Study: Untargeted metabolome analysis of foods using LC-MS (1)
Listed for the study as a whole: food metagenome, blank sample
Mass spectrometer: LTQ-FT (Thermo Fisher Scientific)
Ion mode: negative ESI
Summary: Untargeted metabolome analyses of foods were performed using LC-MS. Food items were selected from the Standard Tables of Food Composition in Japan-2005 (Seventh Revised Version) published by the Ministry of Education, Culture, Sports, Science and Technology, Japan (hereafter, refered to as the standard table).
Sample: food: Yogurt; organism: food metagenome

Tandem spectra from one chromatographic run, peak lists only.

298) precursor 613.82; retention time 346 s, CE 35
[
524.690 (rel. 155)
551.911 (rel. 289)
554.258 (rel. 339)
568.004 (rel. 720)
569.226 (rel. 436)
571.913 (rel. 123)
590.452 (rel. 999)
591.815 (rel. 207)
595.622 (rel. 282)
604.767 (rel. 160)
]

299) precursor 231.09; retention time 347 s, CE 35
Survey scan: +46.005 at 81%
[
82.868 (rel. 81)
98.928 (rel. 74)
101.081 (rel. 102)
115.021 (rel. 91)
117.006 (rel. 999)
159.019 (rel. 143)
184.978 (rel. 548)
187.028 (rel. 234)
200.918 (rel. 116)
213.096 (rel. 210)
]

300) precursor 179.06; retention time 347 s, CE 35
[
88.979 (rel. 46)
112.960 (rel. 131)
118.866 (rel. 212)
130.937 (rel. 59)
135.028 (rel. 999)
142.986 (rel. 299)
149.093 (rel. 220)
151.066 (rel. 186)
161.034 (rel. 832)
163.813 (rel. 81)
]

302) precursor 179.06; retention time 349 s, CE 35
[
88.874 (rel. 149)
100.869 (rel. 101)
120.954 (rel. 75)
122.921 (rel. 41)
131.107 (rel. 59)
133.128 (rel. 33)
134.849 (rel. 999)
143.040 (rel. 280)
160.980 (rel. 406)
164.192 (rel. 69)
]

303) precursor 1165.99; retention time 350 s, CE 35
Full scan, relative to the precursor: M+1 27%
[
906.262 (rel. 90)
1005.970 (rel. 999)
1020.129 (rel. 43)
]

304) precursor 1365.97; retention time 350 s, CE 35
[
1293.573 (rel. 999)
]

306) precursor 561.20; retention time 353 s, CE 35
[
421.305 (rel. 999)
486.826 (rel. 172)
536.958 (rel. 921)
]

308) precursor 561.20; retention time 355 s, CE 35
[
294.675 (rel. 229)
472.823 (rel. 464)
515.934 (rel. 269)
537.816 (rel. 999)
]

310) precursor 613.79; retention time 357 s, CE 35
[
441.770 (rel. 257)
494.486 (rel. 233)
525.599 (rel. 524)
566.794 (rel. 330)
567.856 (rel. 437)
581.353 (rel. 830)
590.217 (rel. 569)
590.874 (rel. 999)
596.126 (rel. 280)
605.258 (rel. 426)
]

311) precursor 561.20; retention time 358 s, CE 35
[
293.192 (rel. 401)
426.901 (rel. 196)
433.953 (rel. 547)
489.028 (rel. 195)
499.800 (rel. 164)
516.186 (rel. 966)
517.980 (rel. 221)
542.916 (rel. 999)
543.822 (rel. 316)
551.990 (rel. 319)
]

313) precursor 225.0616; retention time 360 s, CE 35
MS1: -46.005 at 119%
[
127.116 (rel. 27)
151.062 (rel. 41)
163.105 (rel. 43)
178.912 (rel. 999)
180.997 (rel. 53)
182.938 (rel. 37)
184.851 (rel. 68)
194.959 (rel. 37)
205.148 (rel. 47)
207.033 (rel. 378)
]

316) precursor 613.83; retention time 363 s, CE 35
[
168.110 (rel. 70)
499.506 (rel. 61)
523.777 (rel. 114)
526.050 (rel. 320)
566.870 (rel. 295)
567.836 (rel. 426)
577.942 (rel. 388)
590.832 (rel. 999)
592.033 (rel. 724)
604.994 (rel. 325)
]

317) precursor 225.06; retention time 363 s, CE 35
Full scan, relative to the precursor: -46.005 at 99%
[
119.030 (rel. 111)
135.027 (rel. 43)
151.181 (rel. 50)
177.194 (rel. 64)
179.009 (rel. 999)
181.007 (rel. 288)
194.874 (rel. 61)
196.136 (rel. 57)
204.937 (rel. 119)
207.065 (rel. 399)
]

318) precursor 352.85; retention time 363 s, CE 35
[
146.921 (rel. 32)
190.882 (rel. 145)
218.921 (rel. 60)
262.916 (rel. 999)
264.848 (rel. 164)
306.983 (rel. 89)
308.950 (rel. 123)
323.903 (rel. 32)
343.880 (rel. 41)
]

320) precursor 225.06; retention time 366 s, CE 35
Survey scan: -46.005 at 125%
[
139.086 (rel. 40)
150.984 (rel. 87)
164.894 (rel. 84)
176.966 (rel. 86)
179.018 (rel. 999)
180.854 (rel. 135)
196.912 (rel. 91)
204.951 (rel. 67)
206.883 (rel. 360)
222.886 (rel. 38)
]

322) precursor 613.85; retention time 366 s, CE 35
[
308.965 (rel. 193)
525.496 (rel. 657)
567.910 (rel. 530)
569.453 (rel. 999)
576.232 (rel. 716)
590.722 (rel. 966)
591.473 (rel. 738)
605.439 (rel. 351)
]

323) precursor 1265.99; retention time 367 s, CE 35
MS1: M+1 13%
[
1106.146 (rel. 999)
1236.563 (rel. 77)
1245.959 (rel. 129)
]

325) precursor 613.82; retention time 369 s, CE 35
[
525.051 (rel. 545)
525.946 (rel. 679)
541.170 (rel. 668)
550.137 (rel. 435)
561.232 (rel. 911)
567.298 (rel. 752)
569.685 (rel. 516)
570.743 (rel. 999)
575.414 (rel. 734)
590.861 (rel. 796)
]

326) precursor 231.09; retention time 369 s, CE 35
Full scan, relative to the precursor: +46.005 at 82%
[
100.939 (rel. 147)
112.892 (rel. 163)
114.844 (rel. 242)
117.009 (rel. 999)
159.031 (rel. 276)
185.201 (rel. 181)
187.092 (rel. 433)
201.146 (rel. 153)
203.121 (rel. 384)
213.135 (rel. 421)
]

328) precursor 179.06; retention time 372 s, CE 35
[
88.927 (rel. 471)
100.942 (rel. 30)
118.994 (rel. 103)
135.017 (rel. 999)
135.855 (rel. 38)
136.822 (rel. 92)
143.030 (rel. 297)
149.169 (rel. 74)
151.003 (rel. 261)
160.914 (rel. 194)
]

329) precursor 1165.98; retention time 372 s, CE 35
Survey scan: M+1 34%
[
906.264 (rel. 158)
1005.968 (rel. 999)
1045.594 (rel. 136)
1078.663 (rel. 113)
1091.073 (rel. 82)
1146.038 (rel. 250)
]

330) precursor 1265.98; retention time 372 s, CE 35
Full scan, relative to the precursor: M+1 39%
[
1106.015 (rel. 999)
]

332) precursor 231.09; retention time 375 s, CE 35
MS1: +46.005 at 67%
[
82.992 (rel. 88)
114.928 (rel. 94)
117.012 (rel. 999)
130.826 (rel. 121)
170.962 (rel. 127)
184.977 (rel. 424)
187.071 (rel. 326)
201.208 (rel. 87)
203.159 (rel. 410)
213.141 (rel. 453)
]

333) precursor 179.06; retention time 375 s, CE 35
[
70.952 (rel. 149)
105.048 (rel. 48)
107.062 (rel. 88)
112.973 (rel. 106)
130.945 (rel. 165)
135.003 (rel. 999)
142.864 (rel. 282)
149.102 (rel. 55)
151.131 (rel. 150)
160.984 (rel. 326)
]

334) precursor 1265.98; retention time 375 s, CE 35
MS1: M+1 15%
[
899.798 (rel. 477)
1089.415 (rel. 999)
1105.801 (rel. 715)
]

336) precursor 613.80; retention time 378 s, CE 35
[
525.732 (rel. 356)
567.171 (rel. 480)
567.865 (rel. 999)
578.723 (rel. 695)
590.104 (rel. 573)
591.231 (rel. 418)
595.770 (rel. 471)
604.315 (rel. 596)
605.283 (rel. 553)
608.730 (rel. 334)
]

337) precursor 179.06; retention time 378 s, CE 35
[
80.997 (rel. 30)
88.861 (rel. 330)
112.883 (rel. 33)
118.982 (rel. 212)
125.070 (rel. 27)
130.984 (rel. 87)
134.954 (rel. 999)
142.885 (rel. 384)
151.154 (rel. 42)
160.989 (rel. 362)
]

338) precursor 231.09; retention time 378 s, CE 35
[
100.942 (rel. 161)
116.907 (rel. 999)
134.889 (rel. 102)
153.016 (rel. 83)
156.894 (rel. 89)
184.887 (rel. 176)
187.088 (rel. 383)
202.972 (rel. 381)
210.853 (rel. 139)
213.130 (rel. 598)
]

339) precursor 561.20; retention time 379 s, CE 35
[
471.019 (rel. 175)
473.034 (rel. 119)
487.696 (rel. 119)
515.273 (rel. 409)
516.792 (rel. 999)
528.953 (rel. 191)
538.610 (rel. 447)
542.977 (rel. 582)
548.804 (rel. 143)
552.381 (rel. 724)
]

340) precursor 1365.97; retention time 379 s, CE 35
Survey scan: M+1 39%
[
1206.312 (rel. 999)
]
